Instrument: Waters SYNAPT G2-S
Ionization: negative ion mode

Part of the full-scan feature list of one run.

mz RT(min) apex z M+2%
219.068 3.41 1.3e3 - -
388.182 3.41 1.1e3 - -
412.107 3.41 7.9e2 - -
283.155 3.41 6.2e2 - -
506.205 3.41 3.6e2 - -
433.208 3.43 4.6e3 - -
979.967 3.43 3.2e3 2 -
784.804 3.43 2.7e3 2 -
321.155 3.43 2.0e3 - -
301.166 3.43 1.8e3 - -
185.082 3.43 1.7e3 - -
459.093 3.43 1.5e3 - -
435.224 3.43 1.3e3 1 -
349.201 3.43 1.1e3 - -
441.176 3.43 9.0e2 - -
334.092 3.43 5.8e2 - -
525.166 3.43 4.2e2 - -
527.050 3.43 3.7e2 - -
228.125 3.43 3.6e2 - -
247.155 3.45 2.4e3 - -
647.234 3.45 1.4e3 - -
377.197 3.45 1.3e3 1 -
431.100 3.45 6.1e2 - -
502.019 3.45 5.3e2 - -
478.080 3.45 4.9e2 - -
455.191 3.47 2.6e3 1 -
244.083 3.47 1.6e3 - -
186.113 3.47 1.3e3 - -
264.124 3.47 1.0e3 - -
282.136 3.47 8.0e2 - -
815.410 3.47 6.0e2 - -
517.162 3.47 5.6e2 - -
387.167 3.47 5.6e2 - -
445.210 3.47 4.9e2 - -
236.094 3.47 4.2e2 - -
191.022 3.47 3.7e2 - -
801.403 3.48 3.4e3 - -
489.106 3.48 2.3e3 - -
533.170 3.48 2.2e3 - -
407.099 3.48 1.8e3 - -
265.145 3.48 1.3e3 - -
285.040 3.48 1.1e3 - -
319.140 3.48 1.1e3 - -
461.075 3.48 9.1e2 - -
446.206 3.48 8.3e2 - -
445.219 3.48 6.9e2 - -
245.140 3.48 6.1e2 - -
318.139 3.48 5.3e2 - -
215.129 3.48 4.9e2 - -
357.157 3.48 4.1e2 - -
432.194 3.48 3.4e2 - -
218.049 3.51 3.8e3 1 -
628.243 3.51 2.3e3 1 -
327.109 3.51 2.1e3 1 -
507.153 3.51 1.5e3 1 -
254.139 3.51 9.6e2 - -
813.372 3.51 8.6e2 - -
369.193 3.51 7.2e2 - -
142.086 3.51 6.1e2 - -
644.219 3.51 5.0e2 - -
227.039 3.51 4.6e2 - -
485.177 3.51 4.5e2 - -
315.085 3.51 4.4e2 - -
256.155 3.53 5.8e3 - -
751.377 3.53 4.8e3 - -
433.115 3.53 3.6e3 - -
207.064 3.53 2.6e3 - -
508.223 3.53 2.4e3 1 -
833.289 3.53 1.8e3 - -
595.274 3.53 1.5e3 - -
773.361 3.53 1.2e3 - -
365.087 3.53 1.2e3 - -
465.104 3.53 8.3e2 - -
487.127 3.53 7.7e2 - -
261.134 3.53 7.7e2 - -
582.224 3.53 7.2e2 - -
139.112 3.53 6.8e2 - -
835.301 3.53 6.1e2 - -
333.192 3.53 6.0e2 - -
317.198 3.53 5.7e2 - -
223.038 3.53 4.5e2 - -
132.048 3.53 4.0e2 - -
491.121 3.55 1.7e3 1 -
243.124 3.55 1.3e3 - -
467.062 3.55 1.1e3 - -
163.040 3.55 7.5e2 - -
313.094 3.55 5.7e2 - -
213.113 3.55 4.9e2 - -
265.110 3.55 4.6e2 - -
741.878 3.55 4.0e2 - -
171.067 3.55 3.6e2 - -
677.141 3.55 3.6e2 - -
371.081 3.56 2.8e3 - -
345.155 3.56 2.3e3 - -
240.124 3.56 2.3e3 - -
419.193 3.56 2.1e3 - -
271.061 3.56 2.0e3 - -
389.145 3.56 8.4e2 - -
217.144 3.56 8.1e2 - -
197.082 3.56 6.7e2 - -
244.156 3.56 5.3e2 - -
345.118 3.56 4.4e2 - -
321.156 3.58 3.5e3 - -
309.146 3.58 1.9e3 - -
273.171 3.58 1.6e3 - -
895.196 3.58 1.5e3 - -
258.135 3.58 1.2e3 - -
485.050 3.58 9.7e2 - -
579.175 3.58 9.4e2 - -
248.096 3.58 7.6e2 - -
171.102 3.58 7.3e2 - -
427.198 3.58 7.1e2 - -
567.044 3.58 6.9e2 - -
651.156 3.58 5.7e2 - -
259.119 3.58 5.1e2 - -
227.129 3.58 4.8e2 - -
549.259 3.58 4.0e2 - -
253.105 3.58 3.6e2 - -
231.124 3.60 1.9e3 1 -
380.175 3.60 1.8e3 - -
418.211 3.60 1.4e3 - -
417.213 3.60 1.3e3 - -
477.235 3.60 8.8e2 - -
392.185 3.60 6.9e2 - -
404.177 3.60 4.7e2 - -
199.134 3.60 3.6e2 - -
413.146 3.62 3.0e3 - -
371.171 3.62 1.6e3 - -
417.215 3.62 1.4e3 - -
422.150 3.62 1.1e3 - -
461.108 3.62 6.6e2 - -
174.956 3.62 5.8e2 - -
435.129 3.62 3.8e2 - -
489.069 3.63 4.3e3 - -
399.128 3.63 3.6e3 1 -
359.135 3.63 3.4e3 1 6
359.172 3.63 1.2e3 - -
404.177 3.63 7.5e2 - -
270.171 3.63 4.0e2 - -
149.061 3.63 3.8e2 - -
239.129 3.65 5.5e3 - -
383.172 3.65 4.9e3 1 -
210.077 3.65 4.9e3 - -
193.035 3.65 2.4e3 - -
271.155 3.65 1.4e3 - -
431.192 3.65 9.6e2 - -
137.024 3.65 8.2e2 - -
223.095 3.65 6.0e2 - -
193.051 3.65 5.5e2 - -
343.141 3.65 5.4e2 - -
497.097 3.65 4.8e2 - -
127.076 3.65 4.1e2 - -
184.098 3.67 4.2e3 - -
348.149 3.67 2.4e3 - -
625.143 3.67 2.3e3 1 -
362.164 3.67 5.5e2 - -
252.086 3.67 5.5e2 - -
194.082 3.67 4.7e2 - -
457.166 3.67 4.2e2 - -
251.129 3.67 3.9e2 - -
240.124 3.70 4.3e3 - -
449.110 3.70 3.1e3 1 -
445.079 3.70 1.5e3 - -
273.077 3.70 1.3e3 - -
688.325 3.70 7.6e2 - -
171.138 3.70 6.9e2 - -
198.113 3.70 3.5e2 - -
912.471 3.71 5.8e3 1 -
439.102 3.71 5.5e3 - -
113.024 3.71 4.7e3 1 -
175.097 3.71 3.0e3 - -
636.178 3.71 2.9e3 1 -
485.107 3.71 2.2e3 - -
515.089 3.71 2.2e3 - -
241.087 3.71 2.2e3 - -
873.203 3.71 1.7e3 - -
501.073 3.71 1.2e3 - -
658.159 3.71 1.2e3 - -
227.165 3.71 1.1e3 - -
686.192 3.71 1.1e3 - -
455.075 3.71 8.7e2 - -
214.109 3.71 4.1e2 - -
563.178 3.71 4.0e2 - -
297.170 3.71 3.8e2 - -
417.894 3.71 3.4e2 - -
269.046 3.73 3.2e3 - -
435.225 3.73 1.4e3 - -
267.124 3.73 7.7e2 - -
103.003 3.73 4.9e2 - -
808.352 3.73 4.7e2 - -
622.195 3.75 2.1e3 - -
399.166 3.75 1.8e3 - -
344.118 3.75 1.7e3 - -
807.376 3.75 1.1e3 - -
865.218 3.75 9.8e2 - -
660.153 3.75 7.8e2 - -
449.203 3.75 4.8e2 - -
338.110 3.75 3.5e2 - -
336.149 3.76 1.9e3 1 -
319.140 3.76 1.8e3 - -
324.016 3.76 1.1e3 - -
594.293 3.76 1.1e3 - -
552.214 3.76 8.6e2 - -
311.150 3.76 7.9e2 - -
331.140 3.76 6.7e2 - -
493.094 3.76 6.3e2 - -
439.158 3.76 6.0e2 - -
204.981 3.76 5.6e2 - -
301.165 3.76 4.3e2 - -
489.104 3.76 4.1e2 - -
885.237 3.76 3.4e2 - -
409.141 3.78 3.7e3 - -
658.180 3.78 3.4e3 - -
303.992 3.78 2.3e3 - -
365.019 3.78 2.2e3 - -
395.139 3.78 1.2e3 - -
462.052 3.78 1.2e3 - -
879.217 3.78 1.2e3 - -
242.997 3.78 8.6e2 - -
131.050 3.78 7.9e2 - -
172.076 3.78 7.4e2 - -
463.059 3.78 7.0e2 - -
415.198 3.78 6.6e2 - -
385.186 3.78 6.6e2 - -
229.018 3.78 5.8e2 - -
179.071 3.78 5.4e2 - -
473.072 3.78 5.0e2 - -
385.151 3.78 4.8e2 - -
266.107 3.78 4.3e2 - -
559.148 3.78 4.2e2 - -
465.064 3.78 4.1e2 - -
446.080 3.78 3.9e2 - -
207.012 3.78 3.9e2 - -
598.130 3.78 3.9e2 - -
204.476 3.78 3.9e2 - -
499.219 3.78 3.8e2 - -
405.214 3.78 3.7e2 - -
271.062 3.80 3.9e3 1 -
383.171 3.80 3.5e3 - -
193.035 3.80 2.7e3 - -
674.151 3.80 2.4e3 1 -
252.035 3.80 9.9e2 1 -
421.162 3.80 7.6e2 - -
171.102 3.80 6.9e2 - -
469.076 3.80 6.6e2 - -
259.028 3.80 5.4e2 - -
333.157 3.80 3.4e2 - -
379.213 3.82 5.3e3 1 -
254.140 3.82 4.2e3 - -
547.148 3.82 2.6e3 1 -
253.120 3.82 1.8e3 - -
307.133 3.82 1.8e3 - -
285.171 3.82 1.6e3 - -
887.205 3.82 1.2e3 - -
381.160 3.82 9.2e2 - -
227.129 3.82 8.4e2 - -
445.109 3.82 6.0e2 - -
303.137 3.82 5.9e2 - -
309.101 3.82 4.2e2 - -
865.222 3.83 2.2e3 1 12
268.119 3.83 1.1e3 - -
241.109 3.83 7.8e2 - -
425.147 3.83 7.4e2 - -
369.161 3.83 7.2e2 - -
553.044 3.83 4.7e2 - -
241.087 3.85 4.3e3 - -
873.204 3.85 2.9e3 1 -
242.140 3.85 2.9e3 1 -
399.109 3.85 2.2e3 - -
517.045 3.85 2.1e3 1 -
381.014 3.85 1.3e3 - -
686.194 3.85 1.1e3 - -
447.157 3.85 6.2e2 - -
121.029 3.85 5.6e2 - -
119.050 3.85 4.5e2 - -
439.102 3.88 4.0e3 1 -
851.243 3.88 3.6e3 - -
537.070 3.88 2.9e3 1 -
485.107 3.88 2.5e3 1 -
243.124 3.88 2.1e3 - -
807.346 3.88 2.0e3 - -
636.177 3.88 1.9e3 1 -
501.073 3.88 1.2e3 - -
889.170 3.88 6.5e2 - -
819.312 3.88 4.4e2 - -
801.300 3.90 2.6e3 - -
245.140 3.90 2.5e3 1 -
549.256 3.90 1.9e3 - -
658.159 3.90 1.1e3 - -
346.133 3.90 1.0e3 - -
359.172 3.90 9.5e2 - -
405.178 3.90 8.8e2 - -
823.280 3.90 7.4e2 1 -
803.303 3.90 3.6e2 - -
708.178 3.90 3.5e2 - -
447.131 3.91 3.3e3 - -
387.203 3.91 2.9e3 1 -
186.114 3.91 2.6e3 - -
694.250 3.91 1.9e3 - -
287.150 3.91 1.6e3 - -
218.048 3.91 1.4e3 - -
672.268 3.91 1.1e3 - -
201.113 3.91 5.8e2 - -
375.110 3.91 4.5e2 - -
401.182 3.93 3.9e3 1 -
193.035 3.93 3.5e3 - -
380.176 3.93 3.0e3 1 -
322.128 3.93 1.9e3 - -
268.119 3.93 1.5e3 - -
374.089 3.93 1.5e3 - -
354.066 3.93 7.6e2 - -
602.230 3.93 6.5e2 - -
379.197 3.93 3.7e2 - -
447.094 3.95 3.5e3 - -
779.380 3.95 1.9e3 1 -
241.145 3.95 1.5e3 - -
399.167 3.95 1.3e3 - -
403.196 3.95 1.1e3 1 -
526.235 3.95 7.7e2 1 -
286.185 3.95 6.8e2 - -
197.082 3.95 5.9e2 - -
323.059 3.95 5.7e2 - -
347.135 3.96 2.0e3 - -
461.109 3.96 6.6e2 - -
469.076 3.96 4.6e2 - -
160.040 3.96 4.1e2 - -
282.135 3.98 3.6e3 - -
251.129 3.98 2.1e3 - -
387.131 3.98 1.9e3 - -
411.079 3.98 1.1e3 - -
199.098 3.98 8.8e2 - -
269.140 3.98 6.7e2 - -
329.067 3.98 4.9e2 - -
418.209 4.00 5.1e3 1 -
505.099 4.00 3.5e3 1 -
591.174 4.00 3.2e3 - -
349.187 4.00 1.4e3 - -
547.146 4.00 1.1e3 - -
315.192 4.00 9.6e2 - -
247.156 4.00 8.3e2 - -
272.152 4.00 6.2e2 - -
527.047 4.00 4.2e2 - -
962.394 4.02 3.1e3 1 -
446.204 4.02 1.6e3 - -
347.171 4.02 1.4e3 - -
270.136 4.02 9.1e2 - -
289.003 4.02 3.8e2 - -
256.156 4.03 4.5e3 - -
593.190 4.03 1.2e3 1 -
475.090 4.03 1.1e3 1 -
285.171 4.03 9.3e2 - -
359.171 4.03 8.3e2 - -
266.139 4.03 5.2e2 - -
299.150 4.03 5.0e2 - -
409.224 4.03 3.8e2 - -
465.199 4.06 4.6e3 1 -
185.118 4.06 3.6e3 - -
361.188 4.06 2.7e3 - -
287.187 4.06 1.8e3 - -
276.088 4.06 1.8e3 - -
240.125 4.06 8.9e2 - -
306.139 4.06 8.1e2 - -
536.182 4.06 6.3e2 - -
383.137 4.06 6.1e2 - -
316.121 4.06 5.2e2 - -
317.196 4.06 4.0e2 - -
387.001 4.06 3.7e2 - -
269.046 4.08 5.8e3 1 20
413.151 4.08 3.9e3 1 -
225.053 4.08 2.9e3 - -
123.081 4.08 2.3e3 - -
435.133 4.08 2.3e3 1 -
419.167 4.08 2.0e3 1 -
218.086 4.08 1.7e3 - -
234.974 4.08 1.3e3 - -
410.129 4.08 1.3e3 - -
428.115 4.08 1.3e3 1 -
329.030 4.08 9.7e2 - -
245.140 4.08 8.5e2 - -
255.160 4.08 8.4e2 - -
271.064 4.08 7.4e2 - -
126.091 4.08 5.9e2 - -
406.209 4.08 5.5e2 - -
626.146 4.08 5.5e2 - -
513.071 4.08 5.3e2 - -
294.138 4.08 4.9e2 - -
270.020 4.08 4.2e2 - -
412.156 4.08 3.6e2 - -
442.154 4.08 3.6e2 - -
321.156 4.10 3.3e3 1 -
143.108 4.10 2.2e3 - -
815.419 4.10 1.7e3 1 -
461.110 4.10 1.6e3 1 -
319.140 4.10 1.5e3 - -
447.212 4.10 1.2e3 - -
427.198 4.10 1.0e3 1 -
501.257 4.10 9.3e2 - -
397.185 4.10 9.2e2 - -
271.155 4.10 7.6e2 - -
432.225 4.10 6.9e2 - -
